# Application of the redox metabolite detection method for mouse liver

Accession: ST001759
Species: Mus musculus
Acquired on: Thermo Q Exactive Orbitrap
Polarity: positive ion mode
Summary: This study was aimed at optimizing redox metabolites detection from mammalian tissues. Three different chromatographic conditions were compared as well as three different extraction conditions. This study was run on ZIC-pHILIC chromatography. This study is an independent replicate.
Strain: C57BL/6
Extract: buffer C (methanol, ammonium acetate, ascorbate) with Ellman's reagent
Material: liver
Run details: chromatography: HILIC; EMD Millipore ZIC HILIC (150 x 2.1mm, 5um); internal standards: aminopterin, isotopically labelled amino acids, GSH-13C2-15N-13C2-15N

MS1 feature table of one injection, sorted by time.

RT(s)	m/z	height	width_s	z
159	374.063	7.2e4	70	-
159	272.105	5.8e4	13	-
159	816.702	4.8e4	16	-
159	72.081	4.8e4	35	-
159	177.112	4.6e4	12	-
159	254.075	4.4e4	12	-
159	87.175	4.3e4	13	-
160	252.078	1.3e5	21	-
160	74.098	1.0e5	67	-
160	431.384	9.9e4	72	-
160	298.346	8.9e4	56	-
160	415.211	8.5e4	94	-
160	198.053	8.3e4	9	-
160	274.201	7.2e4	16	-
160	808.737	6.9e4	87	-
160	928.832	6.4e4	63	-
160	241.154	5.4e4	7	-
160	355.116	5.3e4	214	-
160	614.483	4.3e4	26	-
160	792.706	4.2e4	48	-
160	378.357	4.0e4	13	-
162	221.196	1.3e5	18	-
162	105.070	5.1e4	9	-
162	933.864	3.5e4	49	-
163	822.754	1.4e5	44	1
163	864.799	7.4e4	22	-
163	227.176	4.9e4	18	-
163	400.254	4.6e4	258	-
163	291.253	4.5e4	314	-
163	334.338	4.5e4	9	-
163	143.082	4.2e4	16	-
163	612.555	4.1e4	27	-
165	850.784	1.4e5	73	1
165	878.814	1.4e5	72	-
165	848.768	1.3e5	82	-
165	824.768	1.0e5	60	1
165	684.612	8.5e4	72	-
165	836.768	8.3e4	67	-
165	796.737	7.8e4	66	-
165	852.797	7.2e4	57	-
165	159.149	7.1e4	49	-
165	820.738	7.1e4	72	-
165	417.040	6.8e4	75	-
165	901.804	6.7e4	76	-
165	255.065	6.7e4	11	-
165	139.018	5.6e4	48	-
165	838.782	5.4e4	61	-
165	309.227	5.0e4	66	-
165	657.585	4.9e4	29	-
165	138.091	4.7e4	12	-
165	240.082	4.3e4	9	-
165	358.201	4.2e4	29	-
165	289.273	4.2e4	27	-
165	410.186	4.2e4	26	-
165	811.756	3.8e4	11	-
166	874.784	1.3e5	84	-
166	620.436	1.0e5	324	-
166	234.077	8.4e4	55	-
166	144.138	8.4e4	76	-
166	862.783	6.2e4	63	-
166	229.235	4.9e4	180	-
166	449.294	4.1e4	35	-
166	159.157	3.8e4	67	-
168	124.039	3.3e4	26	-
169	186.197	3.4e4	11	-
169	640.586	3.2e4	14	-
171	308.279	4.1e4	26	-
171	150.113	4.0e4	30	-
172	257.077	8.0e4	17	-
172	628.551	7.6e4	67	-
172	196.154	7.3e4	11	-
172	116.016	4.8e4	14	-
172	265.180	3.8e4	23	-
174	251.123	1.1e5	17	-
174	294.140	1.0e5	14	-
174	130.086	8.3e4	26	-
174	308.952	5.4e4	42	-
174	580.322	4.5e4	48	-
174	341.397	4.5e4	159	-
174	155.154	3.4e4	11	-
175	188.055	1.4e5	18	-
175	268.175	5.6e4	12	-
175	194.997	3.7e4	36	-
175	227.066	3.5e4	12	-
175	205.137	3.3e4	12	-
177	316.211	4.7e4	17	-
177	185.092	3.7e4	20	-
177	121.040	3.3e4	11	-
178	206.066	5.8e4	15	-
178	712.644	5.0e4	55	-
178	654.566	4.9e4	39	-
178	169.097	4.0e4	17	-
178	740.675	3.7e4	17	-
178	116.071	3.2e4	8	-
178	853.802	3.1e4	11	-
180	417.021	7.8e4	18	-
180	235.913	4.4e4	15	-
180	252.123	3.4e4	11	-
180	880.825	3.2e4	15	-
180	173.201	2.9e4	15	-
181	476.394	1.3e5	79	-
181	74.099	4.1e4	18	-
181	782.721	3.8e4	23	-
183	600.520	1.2e5	63	-
183	284.934	8.1e4	38	-
183	465.377	7.5e4	76	-
183	929.834	5.2e4	54	-
183	530.906	3.5e4	9	-
183	159.138	3.4e4	17	-
183	275.258	2.9e4	9	-
184	166.097	1.0e5	46	-
184	137.071	7.0e4	21	-
184	149.013	5.8e4	56	-
184	103.956	5.3e4	49	-
184	629.553	4.1e4	32	-
184	322.259	3.8e4	27	-
184	168.138	3.6e4	12	-
184	426.210	2.7e4	12	-
186	514.932	9.6e4	41	-
186	932.860	7.7e4	63	-
186	810.752	6.0e4	66	-
186	360.977	4.5e4	29	-
186	233.915	4.1e4	9	-
186	332.005	3.2e4	80	-
187	449.366	1.1e5	92	-
187	253.191	9.1e4	21	-
187	305.303	5.3e4	86	-
187	834.753	5.1e4	75	-
187	155.154	4.1e4	28	-
187	186.149	3.5e4	18	-
189	437.345	1.0e5	75	-
189	117.102	6.4e4	75	-
189	182.190	5.3e4	33	-
189	378.358	4.7e4	44	-
189	477.398	4.7e4	45	-
189	510.311	4.3e4	9	-
189	270.315	3.9e4	25	-
189	710.628	3.5e4	25	-
189	211.169	3.2e4	21	-
190	178.123	1.2e5	97	-
190	123.048	1.2e5	10	-
190	123.091	9.7e4	15	-
190	504.888	6.3e4	14	-
190	488.300	5.6e4	61	-
190	354.124	4.0e4	68	-
190	306.300	3.7e4	25	-
190	200.165	3.5e4	39	-
190	177.055	3.3e4	15	-
190	890.815	3.3e4	19	-
192	79.042	6.8e4	12	-
192	435.301	6.5e4	58	-
192	471.105	5.3e4	225	-
192	520.436	5.3e4	51	-
192	214.253	5.1e4	58	-
192	476.322	5.1e4	69	-
192	101.060	5.0e4	29	-
192	746.566	4.6e4	19	-
192	170.118	4.6e4	16	-
192	463.147	4.1e4	108	-
192	90.091	3.7e4	30	-
192	616.478	3.7e4	15	-
192	225.196	3.6e4	13	-
192	439.382	3.4e4	18	-
192	87.400	3.3e4	12	-
192	115.123	2.9e4	21	-
192	217.107	2.8e4	7	-
193	492.405	1.4e5	78	1
193	80.049	6.6e4	16	-
193	708.487	5.7e4	36	-
193	169.134	4.8e4	57	-
193	161.092	3.9e4	13	-
193	685.616	3.7e4	24	-
193	262.165	3.7e4	9	-
193	907.849	3.7e4	23	-
193	242.284	3.4e4	31	-
193	797.740	3.3e4	20	-
195	505.981	1.2e5	21	-
195	339.264	1.0e5	66	-
195	482.906	6.9e4	28	-
195	380.337	6.3e4	186	-
195	285.200	4.8e4	45	-
195	825.772	4.7e4	31	-
195	657.585	4.0e4	13	-
195	154.086	3.6e4	15	-
195	173.154	3.4e4	12	-
196	148.043	9.9e4	15	-
196	154.050	9.3e4	13	-
196	336.310	7.6e4	282	-
196	203.139	6.0e4	18	-
196	141.091	3.8e4	16	-
196	279.180	3.7e4	12	-
196	116.071	3.2e4	47	-
196	111.092	3.2e4	27	-
198	488.889	4.7e4	13	-
199	136.062	1.4e5	21	-
199	408.273	7.8e4	75	-
199	128.071	3.7e4	10	-
199	244.154	3.2e4	13	-
201	268.175	6.0e4	18	-
201	879.818	5.5e4	70	-
